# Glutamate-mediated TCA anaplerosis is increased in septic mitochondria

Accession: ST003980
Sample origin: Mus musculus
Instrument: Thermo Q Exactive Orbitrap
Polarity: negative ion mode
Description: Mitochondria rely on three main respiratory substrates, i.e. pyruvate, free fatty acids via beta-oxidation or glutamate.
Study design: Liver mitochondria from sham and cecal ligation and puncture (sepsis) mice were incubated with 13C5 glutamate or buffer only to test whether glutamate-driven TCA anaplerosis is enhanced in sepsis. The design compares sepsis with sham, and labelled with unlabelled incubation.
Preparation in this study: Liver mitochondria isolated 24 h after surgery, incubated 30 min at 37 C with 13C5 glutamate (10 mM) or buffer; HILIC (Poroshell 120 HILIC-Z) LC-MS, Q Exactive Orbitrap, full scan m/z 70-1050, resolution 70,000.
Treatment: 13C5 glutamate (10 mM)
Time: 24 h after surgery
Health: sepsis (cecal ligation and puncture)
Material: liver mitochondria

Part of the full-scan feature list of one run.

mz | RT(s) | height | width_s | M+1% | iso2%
535.306 | 1882 | 1.4e6 | 6 | 27 | 6
374.283 | 1882 | 3.0e5 | 15 | 27 | -
301.161 | 1884 | 1.4e6 | 7 | 27 | -
392.294 | 1884 | 1.3e6 | 159 | 9 | 4
499.268 | 1885 | 8.6e5 | 18 | - | -
436.285 | 1885 | 2.8e5 | 59 | - | -
440.351 | 1885 | 2.6e5 | 6 | 20 | -
498.264 | 1887 | 3.1e6 | 19 | - | -
248.203 | 1887 | 2.8e5 | 8 | - | -
331.265 | 1888 | 3.5e6 | 9 | 25 | 3
321.212 | 1888 | 5.0e5 | 5 | 21 | -
275.203 | 1888 | 4.4e6 | 6 | 19 | 2
474.265 | 1888 | 1.8e6 | 20 | 24 | -
393.287 | 1889 | 2.4e5 | 63 | - | -
311.260 | 1890 | 2.5e5 | 8 | - | -
353.217 | 1891 | 4.2e5 | 8 | 25 | -
446.293 | 1891 | 1.0e6 | 6 | 28 | -
601.336 | 1892 | 4.2e5 | 23 | - | -
487.414 | 1892 | 3.6e5 | 9 | 30 | -
522.265 | 1892 | 5.5e5 | 16 | 31 | -
425.376 | 1893 | 1.6e6 | 7 | 26 | 3
400.287 | 1893 | 3.5e5 | 7 | 27 | -
600.333 | 1894 | 1.3e6 | 24 | - | -
345.284 | 1895 | 1.4e6 | 83 | 22 | 5
485.434 | 1895 | 3.5e5 | 7 | 26 | -
123.012 | 1895 | 2.5e5 | 50 | - | -
496.414 | 1895 | 2.4e5 | 7 | 34 | -
333.206 | 1897 | 5.8e5 | 6 | 20 | -
576.333 | 1899 | 2.7e6 | 26 | 31 | -
371.318 | 1899 | 3.9e5 | 5 | 27 | -
212.166 | 1901 | 6.1e5 | 8 | 16 | -
266.214 | 1901 | 3.7e5 | 6 | - | -
254.250 | 1902 | 5.0e6 | 6 | 17 | 1
125.097 | 1902 | 9.1e5 | 7 | 8 | -
509.396 | 1902 | 7.2e5 | 6 | 30 | -
759.665 | 1902 | 7.2e5 | 7 | 51 | 13
873.748 | 1902 | 5.3e5 | 9 | 65 | 23
450.264 | 1903 | 6.1e5 | 47 | - | -
773.680 | 1903 | 3.9e5 | 8 | 49 | -
417.335 | 1905 | 5.2e5 | 9 | 23 | -
299.260 | 1905 | 3.2e5 | 8 | 19 | -
283.276 | 1905 | 1.3e6 | 8 | - | -
554.456 | 1906 | 5.1e5 | 8 | 35 | -
494.435 | 1907 | 3.1e5 | 7 | 32 | -
843.593 | 1908 | 6.8e5 | 160 | - | -
761.581 | 1908 | 2.7e6 | 228 | - | -
356.301 | 1909 | 3.1e5 | 27 | - | -
385.261 | 1909 | 2.5e5 | 7 | 28 | -
568.544 | 1910 | 4.1e5 | 14 | 41 | -
239.203 | 1910 | 8.9e5 | 10 | 19 | -
415.319 | 1910 | 2.7e5 | 39 | - | -
355.298 | 1911 | 1.5e6 | 31 | - | -
495.380 | 1911 | 3.1e5 | 6 | 32 | -
240.234 | 1912 | 1.9e6 | 7 | 15 | -
553.336 | 1912 | 5.2e5 | 25 | - | -
745.649 | 1912 | 5.0e5 | 8 | 48 | -
859.733 | 1912 | 3.7e5 | 8 | 53 | -
111.082 | 1912 | 2.3e5 | 6 | - | -
331.269 | 1912 | 1.3e6 | 42 | 17 | -
309.187 | 1913 | 7.4e5 | 9 | 22 | -
371.329 | 1913 | 4.9e5 | 7 | 29 | -
223.029 | 1914 | 6.8e5 | 5 | - | -
415.356 | 1914 | 5.3e5 | 6 | - | -
239.061 | 1914 | 4.3e5 | 7 | - | -
586.648 | 1914 | 3.9e5 | 5 | - | -
336.375 | 1915 | 1.4e6 | 5 | 15 | -
277.218 | 1915 | 3.4e5 | 6 | 21 | -
252.360 | 1915 | 1.5e6 | 6 | - | -
335.369 | 1915 | 3.0e5 | 6 | - | -
323.260 | 1915 | 2.3e5 | 9 | - | -
251.353 | 1915 | 2.1e5 | 5 | - | -
700.733 | 1916 | 2.2e5 | 7 | 48 | -
485.434 | 1917 | 2.4e5 | 8 | - | -
284.280 | 1917 | 3.1e5 | 7 | - | -
552.332 | 1918 | 2.0e6 | 26 | - | -
819.593 | 1918 | 1.2e6 | 225 | - | -
762.584 | 1918 | 1.1e6 | 229 | 25 | 6
387.292 | 1919 | 2.2e5 | 7 | - | -
283.276 | 1920 | 1.7e6 | 8 | - | -
241.218 | 1920 | 1.1e6 | 13 | 16 | -
469.439 | 1921 | 1.3e6 | 11 | 30 | 5
818.590 | 1922 | 2.4e6 | 221 | - | -
844.604 | 1922 | 1.3e6 | 199 | - | -
816.574 | 1922 | 2.9e6 | 224 | 48 | -
227.208 | 1922 | 2.3e5 | 6 | - | -
842.590 | 1923 | 1.3e6 | 216 | - | -
788.543 | 1923 | 3.7e5 | 147 | - | -
814.559 | 1923 | 3.3e5 | 80 | - | -
820.596 | 1923 | 3.2e5 | 191 | - | -
673.563 | 1923 | 2.3e5 | 7 | 64 | -
309.206 | 1923 | 1.4e6 | 6 | 14 | -
845.608 | 1923 | 6.8e5 | 195 | - | -
790.560 | 1923 | 2.9e5 | 93 | 47 | -
559.479 | 1923 | 2.4e5 | 6 | 28 | -
524.301 | 1924 | 1.7e6 | 7 | 26 | 5
792.574 | 1924 | 2.7e5 | 184 | - | -
537.322 | 1925 | 2.2e5 | 6 | - | -
448.320 | 1926 | 1.2e6 | 6 | 25 | -
325.218 | 1927 | 3.0e6 | 6 | 23 | 2
469.403 | 1927 | 6.2e5 | 6 | 28 | -
346.287 | 1927 | 2.7e5 | 6 | - | -
388.298 | 1928 | 4.2e6 | 6 | 24 | 3
511.306 | 1928 | 3.1e5 | 5 | 28 | -
606.283 | 1928 | 7.3e5 | 11 | - | -
415.356 | 1929 | 1.2e6 | 11 | 26 | -
582.283 | 1929 | 8.0e5 | 10 | 35 | -
339.303 | 1929 | 6.7e5 | 10 | - | -
297.281 | 1929 | 3.8e5 | 17 | - | -
411.277 | 1930 | 1.7e6 | 10 | 30 | -
1001.556 | 1930 | 9.1e5 | 10 | 59 | 22
1025.555 | 1930 | 8.9e5 | 10 | 64 | 23
1049.554 | 1930 | 4.1e5 | 9 | - | -
500.295 | 1930 | 3.5e5 | 17 | - | -
607.286 | 1930 | 2.3e5 | 10 | - | -
489.279 | 1930 | 6.4e5 | 5 | 25 | -
503.288 | 1930 | 4.7e5 | 18 | - | -
558.284 | 1930 | 2.7e5 | 10 | - | -
383.222 | 1930 | 2.5e5 | 7 | - | -
459.329 | 1930 | 2.4e5 | 11 | - | -
500.260 | 1931 | 4.9e5 | 7 | 28 | -
977.557 | 1932 | 4.6e5 | 10 | - | -
528.477 | 1932 | 3.3e5 | 11 | 28 | -
435.277 | 1932 | 3.2e5 | 6 | 25 | -
526.286 | 1933 | 3.0e6 | 22 | 13 | -
303.234 | 1933 | 1.4e6 | 26 | 25 | -
862.594 | 1933 | 4.5e5 | 97 | - | -
844.583 | 1933 | 4.1e5 | 12 | - | -
524.259 | 1933 | 3.4e5 | 5 | - | -
708.349 | 1933 | 2.9e5 | 38 | 36 | -
978.560 | 1933 | 2.6e5 | 11 | 35 | -
524.301 | 1934 | 4.4e5 | 12 | - | -
457.403 | 1934 | 1.2e6 | 6 | 31 | -
552.311 | 1934 | 1.1e6 | 30 | - | -
355.298 | 1934 | 1.1e6 | 12 | 22 | -
277.210 | 1934 | 3.6e5 | 3 | - | -
1043.601 | 1935 | 1.4e6 | 21 | 55 | -
255.234 | 1936 | 5.3e6 | 4 | - | -
820.548 | 1936 | 3.1e5 | 9 | 45 | -
359.221 | 1936 | 3.9e5 | 9 | 36 | -
723.578 | 1936 | 2.7e5 | 9 | - | -
297.244 | 1937 | 4.4e5 | 9 | 20 | -
588.332 | 1937 | 3.3e5 | 26 | - | -
844.548 | 1937 | 3.3e5 | 7 | 58 | -
473.284 | 1937 | 2.8e6 | 6 | 32 | 5
612.332 | 1937 | 3.8e5 | 28 | - | -
478.286 | 1938 | 1.0e6 | 28 | 14 | -
797.551 | 1938 | 3.7e5 | 10 | - | -
277.226 | 1938 | 2.8e5 | 9 | - | -
1019.602 | 1939 | 1.4e6 | 21 | 55 | 21
277.211 | 1939 | 3.1e5 | 6 | - | -
255.234 | 1940 | 4.3e6 | 4 | - | -
254.250 | 1940 | 2.8e6 | 8 | 18 | -
796.548 | 1940 | 7.0e5 | 10 | - | -
125.097 | 1940 | 5.0e5 | 8 | - | -
553.314 | 1940 | 3.6e5 | 25 | - | -
629.356 | 1940 | 3.4e5 | 23 | - | -
528.311 | 1940 | 9.6e5 | 28 | 34 | -
873.748 | 1940 | 3.6e5 | 9 | 59 | -
995.603 | 1941 | 5.9e5 | 24 | 65 | -
1045.608 | 1941 | 3.0e5 | 21 | - | -
500.264 | 1942 | 2.7e5 | 13 | - | -
279.225 | 1942 | 2.9e5 | 3 | - | -
265.218 | 1943 | 8.4e5 | 7 | 19 | -
465.306 | 1943 | 3.4e5 | 10 | 36 | -
383.176 | 1944 | 9.5e5 | 7 | 12 | 8
323.154 | 1944 | 5.3e5 | 9 | 14 | -
327.234 | 1944 | 8.4e5 | 28 | 26 | -
524.259 | 1945 | 2.1e5 | 9 | - | -
580.354 | 1946 | 4.6e6 | 35 | 15 | -
578.324 | 1946 | 4.3e5 | 10 | 35 | -
505.315 | 1946 | 1.3e6 | 36 | - | -
253.218 | 1947 | 1.9e6 | 3 | - | -
255.234 | 1948 | 5.3e6 | 9 | - | -
387.276 | 1948 | 2.7e6 | 7 | 22 | 3
504.311 | 1949 | 4.8e6 | 37 | - | -
489.279 | 1949 | 2.7e5 | 6 | 34 | -
564.333 | 1949 | 1.2e6 | 39 | 27 | 6
435.277 | 1949 | 2.5e5 | 5 | - | -
578.325 | 1950 | 5.1e5 | 6 | 34 | -
506.318 | 1950 | 2.3e5 | 35 | - | -
411.277 | 1951 | 5.0e5 | 12 | - | -
299.260 | 1951 | 9.3e5 | 10 | - | -
606.379 | 1952 | 3.0e5 | 36 | - | -
585.494 | 1953 | 6.3e5 | 12 | - | -
481.334 | 1953 | 3.3e5 | 7 | 33 | -
772.549 | 1954 | 1.6e6 | 9 | 46 | 11
820.548 | 1954 | 4.8e5 | 10 | 55 | -
796.548 | 1954 | 4.3e5 | 11 | 62 | -
554.304 | 1954 | 3.7e5 | 48 | - | -
578.368 | 1954 | 3.7e5 | 25 | - | -
581.480 | 1954 | 3.5e5 | 6 | - | -
699.579 | 1955 | 1.0e6 | 11 | 49 | 11
507.444 | 1955 | 1.2e6 | 9 | 41 | 9
335.221 | 1956 | 1.6e6 | 12 | - | -
253.211 | 1956 | 9.7e5 | 9 | - | -
253.213 | 1956 | 8.1e5 | 10 | - | -
475.345 | 1956 | 3.2e5 | 6 | 34 | -
594.343 | 1956 | 2.8e5 | 32 | 30 | -
469.403 | 1956 | 2.2e5 | 7 | - | -
599.509 | 1956 | 5.5e5 | 11 | - | -
